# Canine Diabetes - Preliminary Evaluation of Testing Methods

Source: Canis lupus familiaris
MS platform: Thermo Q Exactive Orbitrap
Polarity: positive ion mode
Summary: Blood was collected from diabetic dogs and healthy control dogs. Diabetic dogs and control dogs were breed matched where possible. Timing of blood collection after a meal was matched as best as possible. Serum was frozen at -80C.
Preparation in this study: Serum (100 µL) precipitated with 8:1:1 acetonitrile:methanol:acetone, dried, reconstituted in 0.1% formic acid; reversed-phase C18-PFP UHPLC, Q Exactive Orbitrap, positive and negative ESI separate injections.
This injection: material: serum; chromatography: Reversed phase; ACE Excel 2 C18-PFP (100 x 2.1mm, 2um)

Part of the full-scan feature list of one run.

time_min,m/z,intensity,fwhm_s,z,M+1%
16.83,132.035,2.8e6,40,-,-
16.83,338.340,2.3e6,5,1,25
16.84,131.533,2.7e7,101,-,-
16.84,146.980,2.6e6,52,-,-
16.86,756.552,2.1e6,25,-,-
16.88,226.011,2.0e6,32,-,-
16.91,144.982,5.6e6,64,-,-
16.96,132.531,1.1e7,96,-,-
16.96,105.042,3.3e6,19,1,5
16.98,101.071,8.3e6,25,-,-
16.99,806.567,8.5e6,9,-,-
17.01,113.071,3.9e7,3,-,-
17.01,109.076,1.5e6,3,1,7
17.03,140.081,1.3e7,4,1,7
17.03,96.068,1.8e6,4,1,5
17.03,192.100,1.5e6,4,-,-
17.03,95.060,2.2e6,6,1,5
17.03,98.071,1.8e6,4,-,-
17.04,125.071,9.6e6,5,1,6
17.04,197.103,2.1e6,5,1,8
17.04,126.078,1.6e6,5,1,7
17.05,124.087,4.1e7,4,1,6
17.05,99.055,2.8e7,4,1,5
17.05,121.063,2.8e6,8,1,6
17.05,163.097,2.8e6,8,-,-
17.05,122.071,1.9e6,7,-,-
17.05,96.055,1.5e6,6,-,-
17.06,153.089,8.7e6,4,1,6
17.06,138.066,2.0e6,7,-,-
17.06,81.045,2.5e7,9,1,5
17.08,176.105,2.3e7,5,-,-
17.08,112.063,8.4e6,8,-,-
17.08,126.066,6.8e6,5,1,6
17.08,84.056,6.8e6,5,1,3
17.09,202.108,5.3e6,7,1,11
17.09,177.108,2.0e6,8,-,-
17.09,108.068,2.8e7,9,1,7
17.09,107.060,1.3e7,7,-,-
17.09,174.090,1.2e7,6,1,8
17.09,133.063,7.8e6,7,1,6
17.09,147.079,1.9e6,8,1,6
17.09,180.096,1.5e6,8,1,5
17.11,82.052,4.4e6,9,-,-
17.11,98.047,3.5e6,7,-,-
17.11,179.092,1.7e7,9,-,-
17.12,167.092,8.9e6,7,1,7
17.12,123.079,4.4e7,9,1,6
17.13,92.037,1.5e6,7,-,-
17.15,135.079,3.0e7,9,-,-
17.15,149.082,2.4e7,9,1,7
17.16,162.085,2.2e6,8,-,-
17.17,94.052,9.8e6,8,-,-
17.18,161.082,2.6e7,7,-,-
17.18,136.082,2.3e6,7,-,-
